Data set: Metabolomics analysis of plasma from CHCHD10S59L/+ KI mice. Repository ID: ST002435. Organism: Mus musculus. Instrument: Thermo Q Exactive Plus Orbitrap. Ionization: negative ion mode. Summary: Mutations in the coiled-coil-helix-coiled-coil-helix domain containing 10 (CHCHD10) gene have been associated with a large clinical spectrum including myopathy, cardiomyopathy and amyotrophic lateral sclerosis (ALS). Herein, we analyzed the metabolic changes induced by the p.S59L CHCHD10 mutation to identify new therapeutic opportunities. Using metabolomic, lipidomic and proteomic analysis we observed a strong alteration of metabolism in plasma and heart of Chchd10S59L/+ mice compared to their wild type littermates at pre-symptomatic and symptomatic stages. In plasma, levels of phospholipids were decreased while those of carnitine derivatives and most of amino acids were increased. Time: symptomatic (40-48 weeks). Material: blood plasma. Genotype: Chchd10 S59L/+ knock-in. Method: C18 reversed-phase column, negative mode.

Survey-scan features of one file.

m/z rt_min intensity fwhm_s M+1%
118.926 7.74 3.1e5 7 -
258.992 7.75 1.6e5 9 -
260.054 7.76 6.2e5 4 12
74.023 7.77 1.6e5 4 -
118.926 7.78 2.9e5 2 -
134.864 7.79 2.7e5 246 -
233.103 7.81 2.4e5 11 12
222.026 7.82 1.9e5 4 -
261.008 7.84 5.3e5 5 11
210.077 7.85 1.5e5 8 -
119.034 7.85 3.9e5 4 -
258.135 7.85 1.4e5 4 18
118.926 7.89 3.0e5 6 -
158.081 7.89 5.5e5 5 8
240.979 7.90 2.8e5 9 -
299.125 7.90 1.9e5 4 14
174.986 7.91 7.4e5 9 -
93.033 7.91 2.1e5 9 -
290.035 7.92 6.0e5 4 14
174.995 7.93 1.4e5 9 -
119.034 7.95 3.8e5 10 -
135.044 7.95 1.6e5 3 -
117.918 7.96 3.1e5 65 -
369.083 7.96 1.7e5 3 17
118.926 7.97 3.0e5 2 -
203.092 7.98 4.4e5 8 -
128.034 7.98 3.0e5 173 -
258.992 7.99 7.1e5 8 15
136.862 7.99 1.5e5 171 -
199.058 8.00 3.7e5 8 -
118.926 8.01 3.1e5 2 -
213.077 8.01 2.1e5 16 -
185.081 8.02 4.2e5 8 12
146.060 8.02 1.5e5 3 -
233.103 8.03 3.8e5 5 12
132.867 8.04 4.3e5 64 -
435.142 8.04 1.4e5 4 23
241.120 8.05 1.9e5 4 -
250.112 8.05 6.7e5 3 13
223.181 8.05 7.5e5 70 -
